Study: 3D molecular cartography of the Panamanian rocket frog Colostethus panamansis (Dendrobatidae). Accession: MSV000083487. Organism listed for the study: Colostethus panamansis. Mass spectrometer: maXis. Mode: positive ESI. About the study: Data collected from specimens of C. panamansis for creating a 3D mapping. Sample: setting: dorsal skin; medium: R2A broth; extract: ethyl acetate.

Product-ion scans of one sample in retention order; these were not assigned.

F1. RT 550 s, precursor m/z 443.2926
• mz 251.160 intens 5
• mz 233.146 intens 11
• mz 231.141 intens 4
• mz 212.166 intens 11
• mz 211.164 intens 100
• mz 211.130 intens 4
• mz 184.131 intens 7
• mz 183.165 intens 9
• mz 183.130 intens 50
• mz 155.131 intens 5

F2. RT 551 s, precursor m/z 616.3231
• mz 616.321 intens 11
• mz 552.315 intens 7
• mz 534.299 intens 5
• mz 451.263 intens 17
• mz 424.267 intens 12
• mz 423.263 intens 36
• mz 405.246 intens 10
• mz 390.207 intens 12
• mz 370.157 intens 7
• mz 351.244 intens 6
• mz 348.104 intens 5
• mz 344.215 intens 5
• mz 339.171 intens 13
• mz 338.167 intens 75
• mz 326.196 intens 10
• mz 320.158 intens 4
• mz 310.170 intens 17
• mz 302.182 intens 4
• mz 280.164 intens 7
• mz 279.164 intens 36
• mz 243.163 intens 8
• mz 229.137 intens 6
• mz 216.163 intens 9
• mz 215.159 intens 27
• mz 210.114 intens 12
• mz 209.112 intens 44
• mz 197.148 intens 53
• mz 191.102 intens 5
• mz 181.114 intens 31
• mz 167.070 intens 7
• mz 166.069 intens 100
• mz 156.091 intens 8
• mz 149.038 intens 13
• mz 136.085 intens 6
• mz 129.079 intens 5
• mz 102.065 intens 21

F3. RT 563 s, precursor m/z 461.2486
• mz 362.199 intens 12
• mz 348.184 intens 12
• mz 344.182 intens 14
• mz 318.217 intens 13
• mz 259.112 intens 14
• mz 253.141 intens 49
• mz 247.131 intens 12
• mz 245.153 intens 26
• mz 241.099 intens 12
• mz 235.129 intens 28
• mz 229.182 intens 16
• mz 227.119 intens 14
• mz 225.148 intens 12
• mz 211.130 intens 63
• mz 209.112 intens 60
• mz 207.132 intens 45
• mz 198.115 intens 17
• mz 197.145 intens 13
• mz 197.108 intens 12
• mz 187.121 intens 15
• mz 183.164 intens 16
• mz 182.113 intens 17
• mz 181.113 intens 89
• mz 171.092 intens 18
• mz 169.117 intens 14
• mz 168.078 intens 14
• mz 166.101 intens 100
• mz 165.069 intens 24
• mz 163.098 intens 13
• mz 156.098 intens 12
• mz 152.070 intens 13
• mz 145.075 intens 12
• mz 136.089 intens 24
• mz 120.092 intens 89
• mz 116.079 intens 12
• mz 111.052 intens 14

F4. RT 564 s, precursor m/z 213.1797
• mz 213.178 intens 38
• mz 187.139 intens 6
• mz 185.189 intens 15
• mz 185.093 intens 11
• mz 184.177 intens 7
• mz 170.116 intens 6
• mz 169.153 intens 7
• mz 169.070 intens 8
• mz 168.152 intens 44
• mz 168.098 intens 9
• mz 167.080 intens 13
• mz 154.102 intens 8
• mz 154.082 intens 10
• mz 153.115 intens 8
• mz 153.082 intens 8
• mz 152.072 intens 8
• mz 152.011 intens 8
• mz 149.996 intens 6
• mz 142.091 intens 6
• mz 140.156 intens 100
• mz 140.060 intens 7
• mz 139.145 intens 8
• mz 137.093 intens 8
• mz 136.113 intens 6
• mz 130.074 intens 9
• mz 126.103 intens 10
• mz 126.068 intens 6
• mz 125.116 intens 10
• mz 122.099 intens 13
• mz 114.101 intens 35
• mz 113.050 intens 14
• mz 112.041 intens 7
• mz 100.086 intens 9
• mz 100.031 intens 9
• mz 98.102 intens 7
• mz 98.073 intens 6

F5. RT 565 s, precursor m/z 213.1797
• mz 213.180 intens 9
• mz 185.181 intens 16
• mz 169.153 intens 6
• mz 168.153 intens 15
• mz 141.159 intens 8
• mz 140.156 intens 100
• mz 114.102 intens 18
• mz 113.044 intens 9
• mz 112.084 intens 4
• mz 98.105 intens 9

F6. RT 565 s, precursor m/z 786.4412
• mz 558.271 intens 10
• mz 513.322 intens 6
• mz 512.320 intens 13
• mz 488.229 intens 9
• mz 487.228 intens 26
• mz 300.217 intens 6
• mz 284.151 intens 21
• mz 230.179 intens 13
• mz 229.176 intens 100
• mz 213.107 intens 51

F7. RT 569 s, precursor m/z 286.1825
• mz 267.111 intens 31
• mz 224.103 intens 11
• mz 196.103 intens 6
• mz 169.090 intens 4
• mz 159.106 intens 4
• mz 132.093 intens 5
• mz 131.082 intens 15
• mz 130.078 intens 100
• mz 126.067 intens 7

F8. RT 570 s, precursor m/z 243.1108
• mz 243.109 intens 74
• mz 241.139 intens 5
• mz 217.103 intens 9
• mz 216.097 intens 66
• mz 200.102 intens 14
• mz 199.109 intens 5
• mz 198.117 intens 6
• mz 198.085 intens 66
• mz 197.146 intens 8
• mz 174.118 intens 4
• mz 173.106 intens 9
• mz 172.102 intens 100
• mz 170.089 intens 14
• mz 154.087 intens 7
• mz 145.088 intens 13
• mz 141.119 intens 6
• mz 141.079 intens 6

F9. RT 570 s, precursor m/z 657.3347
• mz 654.348 intens 7
• mz 642.369 intens 7
• mz 640.092 intens 7
• mz 635.312 intens 6
• mz 434.195 intens 8
• mz 425.235 intens 7
• mz 414.233 intens 9
• mz 414.192 intens 7
• mz 399.197 intens 7
• mz 378.221 intens 8
• mz 340.168 intens 7
• mz 338.205 intens 7
• mz 336.193 intens 10
• mz 333.181 intens 21
• mz 332.175 intens 100
• mz 328.147 intens 8
• mz 314.166 intens 24
• mz 304.159 intens 11
• mz 284.147 intens 7
• mz 263.161 intens 9
• mz 253.136 intens 8
• mz 235.116 intens 40
• mz 229.175 intens 12
• mz 215.151 intens 7
• mz 211.164 intens 12
• mz 200.162 intens 7
• mz 199.137 intens 7
• mz 197.146 intens 10
• mz 185.109 intens 50
• mz 173.146 intens 9
• mz 171.094 intens 7
• mz 167.099 intens 12
• mz 166.100 intens 14
• mz 157.113 intens 11
• mz 141.076 intens 9
• mz 130.065 intens 7

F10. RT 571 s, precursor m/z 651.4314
• mz 504.372 intens 5
• mz 428.299 intens 27
• mz 427.297 intens 100
• mz 419.265 intens 7
• mz 409.282 intens 18
• mz 392.247 intens 7
• mz 365.283 intens 5
• mz 331.235 intens 5
• mz 330.232 intens 36
• mz 323.212 intens 6
• mz 322.207 intens 33
• mz 312.221 intens 8
• mz 309.241 intens 4
• mz 308.229 intens 17
• mz 281.237 intens 5
• mz 280.229 intens 33
• mz 239.162 intens 10
• mz 233.169 intens 6
• mz 211.164 intens 16
• mz 197.147 intens 4
• mz 195.128 intens 5
• mz 183.166 intens 29

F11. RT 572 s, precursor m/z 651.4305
• mz 428.297 intens 15
• mz 427.295 intens 100
• mz 419.268 intens 5
• mz 409.282 intens 8
• mz 330.234 intens 19
• mz 323.212 intens 4
• mz 322.207 intens 25
• mz 313.221 intens 5
• mz 312.224 intens 6
• mz 308.224 intens 20
• mz 281.231 intens 7
• mz 280.227 intens 32
• mz 239.161 intens 5
• mz 215.157 intens 5
• mz 211.161 intens 16
• mz 197.148 intens 6
• mz 195.127 intens 4
• mz 183.166 intens 13
• mz 126.066 intens 6

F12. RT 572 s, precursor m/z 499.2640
• mz 393.170 intens 5
• mz 383.264 intens 5
• mz 366.233 intens 6
• mz 355.238 intens 5
• mz 344.199 intens 10
• mz 337.262 intens 7
• mz 314.233 intens 5
• mz 299.127 intens 60
• mz 276.231 intens 5
• mz 275.133 intens 5
• mz 269.156 intens 7
• mz 265.142 intens 5
• mz 259.100 intens 5
• mz 256.117 intens 5
• mz 242.155 intens 7
• mz 236.166 intens 5
• mz 229.137 intens 7
• mz 228.128 intens 6
• mz 227.126 intens 7
• mz 219.171 intens 6
• mz 211.158 intens 6
• mz 211.129 intens 5
• mz 210.094 intens 5
• mz 202.145 intens 8
• mz 201.142 intens 96
• mz 197.152 intens 9
• mz 186.029 intens 5
• mz 184.115 intens 7
• mz 183.133 intens 7
• mz 174.147 intens 17
• mz 173.144 intens 100
• mz 169.152 intens 6
• mz 167.138 intens 7
• mz 155.126 intens 6
• mz 148.076 intens 5
• mz 116.044 intens 5

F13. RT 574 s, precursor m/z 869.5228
• mz 659.401 intens 6
• mz 611.332 intens 6
• mz 589.363 intens 8
• mz 588.358 intens 30
• mz 566.349 intens 6
• mz 527.316 intens 5
• mz 526.314 intens 10
• mz 498.316 intens 15
• mz 491.289 intens 7
• mz 471.267 intens 10
• mz 380.239 intens 5
• mz 379.232 intens 22
• mz 351.240 intens 5
• mz 345.222 intens 14
• mz 344.215 intens 100
• mz 326.204 intens 15
• mz 288.201 intens 7
• mz 245.153 intens 15
• mz 229.175 intens 5
• mz 229.148 intens 4
• mz 228.126 intens 7
• mz 227.125 intens 30
• mz 218.159 intens 4
• mz 217.154 intens 23
• mz 199.130 intens 10
• mz 183.160 intens 4

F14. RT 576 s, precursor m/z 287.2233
• mz 285.123 intens 6
• mz 260.081 intens 6
• mz 242.266 intens 37
• mz 229.158 intens 8
• mz 220.095 intens 6
• mz 216.127 intens 8
• mz 215.883 intens 7
• mz 214.152 intens 8
• mz 214.052 intens 6
• mz 209.116 intens 7
• mz 209.051 intens 7
• mz 193.175 intens 9
• mz 190.089 intens 6
• mz 190.065 intens 9
• mz 186.039 intens 7
• mz 182.064 intens 7
• mz 181.081 intens 10
• mz 174.130 intens 13
• mz 163.051 intens 12
• mz 157.147 intens 8
• mz 156.085 intens 8
• mz 155.114 intens 7
• mz 154.048 intens 7
• mz 145.077 intens 7
• mz 138.138 intens 6
• mz 130.081 intens 6
• mz 129.123 intens 7
• mz 128.995 intens 7
• mz 128.119 intens 100
• mz 123.125 intens 6
• mz 120.109 intens 7
• mz 120.088 intens 7
• mz 115.059 intens 8
• mz 113.070 intens 9
• mz 98.033 intens 8
• mz 96.053 intens 7

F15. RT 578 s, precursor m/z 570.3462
• mz 361.232 intens 18
• mz 360.227 intens 85
• mz 308.193 intens 6
• mz 264.166 intens 16
• mz 263.164 intens 100
• mz 227.085 intens 5
• mz 225.142 intens 5
• mz 183.130 intens 6
• mz 136.074 intens 33
• mz 126.067 intens 5

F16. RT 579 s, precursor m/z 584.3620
• mz 582.321 intens 7
• mz 558.080 intens 21
• mz 543.624 intens 7
• mz 486.287 intens 7
• mz 476.045 intens 9
• mz 450.254 intens 9
• mz 427.289 intens 9
• mz 343.653 intens 8
• mz 338.234 intens 10
• mz 337.148 intens 10
• mz 333.158 intens 9
• mz 327.159 intens 10
• mz 326.229 intens 10
• mz 284.124 intens 8
• mz 282.174 intens 9
• mz 282.139 intens 10
• mz 281.150 intens 7
• mz 279.156 intens 7
• mz 246.102 intens 8
• mz 245.150 intens 10
• mz 244.144 intens 7
• mz 230.181 intens 19
• mz 230.143 intens 7
• mz 229.179 intens 100
• mz 227.137 intens 9
• mz 227.080 intens 16
• mz 211.162 intens 8
• mz 209.114 intens 8
• mz 197.144 intens 9
• mz 188.100 intens 8
• mz 182.098 intens 8
• mz 167.158 intens 8
• mz 147.088 intens 12
• mz 136.088 intens 14
• mz 120.093 intens 11
• mz 115.096 intens 8

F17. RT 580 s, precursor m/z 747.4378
• mz 670.374 intens 6
• mz 586.328 intens 5
• mz 536.259 intens 8
• mz 498.248 intens 6
• mz 489.328 intens 9
• mz 480.236 intens 6
• mz 470.299 intens 11
• mz 469.293 intens 11
• mz 462.230 intens 5
• mz 441.291 intens 7
• mz 436.250 intens 7
• mz 434.222 intens 7
• mz 427.225 intens 6
• mz 415.248 intens 9
• mz 407.271 intens 6
• mz 392.251 intens 5
• mz 377.222 intens 7
• mz 376.228 intens 15
• mz 372.227 intens 11
• mz 372.194 intens 7
• mz 371.177 intens 7
• mz 360.232 intens 7
• mz 341.211 intens 8
• mz 302.145 intens 6
• mz 276.095 intens 9
• mz 261.149 intens 32
• mz 254.114 intens 7
• mz 244.156 intens 7
• mz 235.133 intens 12
• mz 234.150 intens 14
• mz 233.149 intens 100
• mz 189.141 intens 6
• mz 183.163 intens 9
• mz 136.087 intens 6
• mz 120.092 intens 10
• mz 116.079 intens 9

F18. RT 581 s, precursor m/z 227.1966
• mz 227.196 intens 28
• mz 212.055 intens 35
• mz 199.197 intens 13
• mz 185.091 intens 6
• mz 183.172 intens 4
• mz 182.169 intens 52
• mz 164.158 intens 9
• mz 158.043 intens 13
• mz 155.175 intens 12
• mz 154.172 intens 100
• mz 138.130 intens 5
• mz 126.101 intens 8
• mz 114.101 intens 40
• mz 112.123 intens 7
• mz 108.056 intens 5
• mz 98.105 intens 15

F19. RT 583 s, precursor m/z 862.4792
• mz 601.329 intens 9
• mz 600.325 intens 29
• mz 589.369 intens 5
• mz 588.350 intens 11
• mz 472.274 intens 8
• mz 471.265 intens 28
• mz 443.271 intens 17
• mz 423.269 intens 5
• mz 392.217 intens 9
• mz 374.203 intens 8
• mz 373.195 intens 9
• mz 372.192 intens 34
• mz 327.206 intens 12
• mz 326.202 intens 61
• mz 298.207 intens 6
• mz 264.169 intens 16
• mz 263.164 intens 100
• mz 209.114 intens 8
• mz 197.147 intens 16
• mz 170.154 intens 6
• mz 169.150 intens 24
• mz 166.102 intens 9

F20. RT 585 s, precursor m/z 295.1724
• mz 295.174 intens 5
• mz 251.155 intens 4
• mz 224.159 intens 4
• mz 223.153 intens 5
• mz 222.147 intens 35
• mz 158.075 intens 5
• mz 148.091 intens 7
• mz 131.082 intens 5
• mz 130.079 intens 19
• mz 121.096 intens 8
• mz 120.092 intens 100
• mz 113.045 intens 13
• mz 103.063 intens 8

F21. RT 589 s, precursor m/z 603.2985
• mz 327.164 intens 7
• mz 314.142 intens 13
• mz 313.146 intens 100
• mz 197.145 intens 6
• mz 166.063 intens 18

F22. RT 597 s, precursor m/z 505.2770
• mz 503.391 intens 7
• mz 500.333 intens 8
• mz 444.399 intens 12
• mz 359.199 intens 7
• mz 323.156 intens 6
• mz 298.159 intens 9
• mz 284.163 intens 8
• mz 279.130 intens 7
• mz 277.138 intens 13
• mz 269.148 intens 7
• mz 267.198 intens 8
• mz 266.193 intens 16
• mz 261.109 intens 7
• mz 255.081 intens 6
• mz 231.130 intens 13
• mz 227.202 intens 7
• mz 217.100 intens 7
• mz 215.110 intens 9
• mz 212.130 intens 23
• mz 211.126 intens 100
• mz 203.086 intens 6
• mz 187.089 intens 9
• mz 173.111 intens 7
• mz 169.119 intens 14
• mz 167.108 intens 7
• mz 166.107 intens 18
• mz 158.039 intens 6
• mz 155.130 intens 7
• mz 155.098 intens 9
• mz 141.116 intens 54
• mz 131.079 intens 7
• mz 130.062 intens 17
• mz 122.100 intens 6
• mz 120.091 intens 66
• mz 113.116 intens 12
• mz 98.107 intens 6

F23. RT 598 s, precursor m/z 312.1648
• mz 312.163 intens 28
• mz 298.070 intens 8
• mz 296.136 intens 10
• mz 295.134 intens 100
• mz 269.169 intens 5
• mz 268.164 intens 6
• mz 241.120 intens 7
• mz 236.227 intens 5
• mz 226.126 intens 5
• mz 223.113 intens 9
• mz 222.106 intens 10
• mz 219.079 intens 7
• mz 205.141 intens 5
• mz 200.184 intens 8
• mz 200.084 intens 5
• mz 199.112 intens 6
• mz 194.145 intens 5
• mz 194.116 intens 7
• mz 192.101 intens 5
• mz 189.090 intens 8
• mz 184.127 intens 7
• mz 181.078 intens 5
• mz 170.137 intens 7
• mz 169.902 intens 6
• mz 166.134 intens 6
• mz 156.091 intens 35
• mz 151.042 intens 6
• mz 144.094 intens 6
• mz 142.081 intens 6
• mz 138.066 intens 5
• mz 136.086 intens 5
• mz 131.083 intens 6
• mz 129.084 intens 6
• mz 123.057 intens 8
• mz 114.050 intens 5
• mz 110.071 intens 6

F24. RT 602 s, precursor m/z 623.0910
• mz 623.090 intens 100
• mz 558.069 intens 27
• mz 541.060 intens 12
• mz 540.056 intens 91
• mz 479.030 intens 6
• mz 478.034 intens 36
• mz 476.040 intens 21
• mz 458.028 intens 8
• mz 456.029 intens 22
• mz 416.011 intens 13
• mz 414.016 intens 12
• mz 396.002 intens 4
• mz 394.008 intens 23
• mz 374.000 intens 4
• mz 353.986 intens 5
• mz 351.993 intens 8
• mz 350.001 intens 4
• mz 331.985 intens 10
• mz 329.988 intens 4
• mz 309.979 intens 4
• mz 291.964 intens 5
• mz 290.956 intens 4
• mz 289.970 intens 6
• mz 269.960 intens 4
• mz 126.002 intens 4

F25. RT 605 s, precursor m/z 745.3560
• mz 743.446 intens 8
• mz 686.345 intens 12
• mz 597.339 intens 9
• mz 537.257 intens 8
• mz 536.264 intens 18
• mz 526.185 intens 8
• mz 518.246 intens 14
• mz 494.273 intens 9
• mz 438.284 intens 9
• mz 419.192 intens 8
• mz 418.177 intens 12
• mz 417.176 intens 65
• mz 399.232 intens 10
• mz 396.230 intens 12
• mz 389.179 intens 17
• mz 379.126 intens 8
• mz 371.163 intens 8
• mz 329.177 intens 24
• mz 325.150 intens 10
• mz 303.144 intens 22
• mz 302.140 intens 67
• mz 283.147 intens 12
• mz 274.140 intens 8
• mz 272.114 intens 8
• mz 263.129 intens 15
• mz 246.120 intens 10
• mz 245.115 intens 100
• mz 236.103 intens 9
• mz 235.127 intens 18
• mz 216.130 intens 8
• mz 203.101 intens 17
• mz 183.165 intens 13
• mz 175.104 intens 8
• mz 171.162 intens 8
• mz 136.084 intens 8
• mz 120.093 intens 62

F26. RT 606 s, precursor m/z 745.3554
• mz 556.248 intens 8
• mz 536.263 intens 12
• mz 518.266 intens 10
• mz 475.198 intens 10
• mz 425.320 intens 9
• mz 418.187 intens 23
• mz 417.178 intens 68
• mz 404.171 intens 13
• mz 390.174 intens 10
• mz 389.176 intens 16
• mz 371.180 intens 14
• mz 361.140 intens 9
• mz 359.225 intens 9
• mz 329.183 intens 19
• mz 320.152 intens 9
• mz 303.144 intens 13
• mz 302.208 intens 11
• mz 302.143 intens 97
• mz 289.175 intens 10
• mz 286.197 intens 10
• mz 263.127 intens 18
• mz 249.071 intens 8
• mz 247.122 intens 10
• mz 246.116 intens 25
• mz 245.115 intens 100
• mz 235.130 intens 17
• mz 231.185 intens 8
• mz 217.116 intens 11
• mz 201.139 intens 9
• mz 199.106 intens 8
• mz 191.128 intens 9
• mz 182.094 intens 17
• mz 173.098 intens 9
• mz 123.055 intens 10
• mz 121.090 intens 13
• mz 120.091 intens 60

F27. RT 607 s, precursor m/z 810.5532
• mz 772.410 intens 7
• mz 583.279 intens 9
• mz 579.282 intens 7
• mz 555.394 intens 8
• mz 554.381 intens 13
• mz 552.313 intens 8
• mz 548.375 intens 7
• mz 532.336 intens 7
• mz 479.723 intens 8
• mz 470.293 intens 13
• mz 469.285 intens 36
• mz 443.167 intens 7
• mz 441.305 intens 13
• mz 439.323 intens 18
• mz 433.194 intens 7
• mz 420.286 intens 6
• mz 402.109 intens 8
• mz 396.185 intens 7
• mz 373.223 intens 8
• mz 372.230 intens 27
• mz 359.224 intens 6
• mz 344.225 intens 9
• mz 340.187 intens 7
• mz 286.161 intens 7
• mz 248.194 intens 7
• mz 246.134 intens 6
• mz 231.184 intens 8
• mz 230.172 intens 7
• mz 229.176 intens 100
• mz 228.193 intens 7
• mz 226.115 intens 6
• mz 211.164 intens 6
• mz 201.109 intens 6
• mz 198.142 intens 8
• mz 185.181 intens 9
• mz 183.165 intens 39

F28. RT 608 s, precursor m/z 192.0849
• mz 174.067 intens 7
• mz 173.098 intens 5
• mz 171.034 intens 5
• mz 166.107 intens 6
• mz 149.120 intens 5
• mz 147.073 intens 11
• mz 146.073 intens 100
• mz 144.091 intens 7
• mz 136.099 intens 5
• mz 135.056 intens 30
• mz 132.057 intens 31
• mz 129.046 intens 6
• mz 128.062 intens 21
• mz 123.100 intens 5
• mz 121.978 intens 7
• mz 120.054 intens 15
• mz 107.065 intens 16
• mz 105.081 intens 6
• mz 103.877 intens 7
• mz 95.076 intens 6

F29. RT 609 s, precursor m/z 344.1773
• mz 302.131 intens 8
• mz 297.172 intens 8
• mz 296.283 intens 7
• mz 257.181 intens 8
• mz 254.145 intens 6
• mz 240.251 intens 23
• mz 235.091 intens 7
• mz 222.137 intens 9
• mz 216.206 intens 7
• mz 213.090 intens 7
• mz 212.135 intens 7
• mz 211.128 intens 100
• mz 184.129 intens 6
• mz 183.198 intens 7
• mz 176.075 intens 7
• mz 173.089 intens 7
• mz 169.114 intens 7
• mz 167.080 intens 10
• mz 164.049 intens 7
• mz 163.127 intens 9
• mz 155.136 intens 7
• mz 149.075 intens 7
• mz 142.115 intens 20
• mz 141.115 intens 67
• mz 135.092 intens 8
• mz 133.046 intens 8
• mz 131.070 intens 8
• mz 129.119 intens 11
• mz 121.090 intens 8
• mz 119.059 intens 12
• mz 116.053 intens 11
• mz 105.043 intens 8
• mz 103.064 intens 7
• mz 98.108 intens 8
• mz 97.087 intens 7
• mz 96.091 intens 10

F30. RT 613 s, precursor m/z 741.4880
• mz 739.317 intens 4
• mz 622.104 intens 5
• mz 606.382 intens 7
• mz 499.295 intens 4
• mz 495.288 intens 4
• mz 494.295 intens 8
• mz 493.293 intens 23
• mz 466.289 intens 5
• mz 465.289 intens 13
• mz 441.347 intens 7
• mz 435.228 intens 4
• mz 417.177 intens 12
• mz 381.201 intens 14
• mz 380.195 intens 100
• mz 380.129 intens 4
• mz 352.196 intens 6
• mz 351.174 intens 5
• mz 340.145 intens 5
• mz 284.139 intens 27
• mz 283.134 intens 82
• mz 256.135 intens 4
• mz 255.137 intens 45
• mz 245.117 intens 9
• mz 235.115 intens 4
• mz 227.137 intens 13
• mz 211.169 intens 5
• mz 201.144 intens 4
• mz 184.088 intens 4
• mz 136.088 intens 8
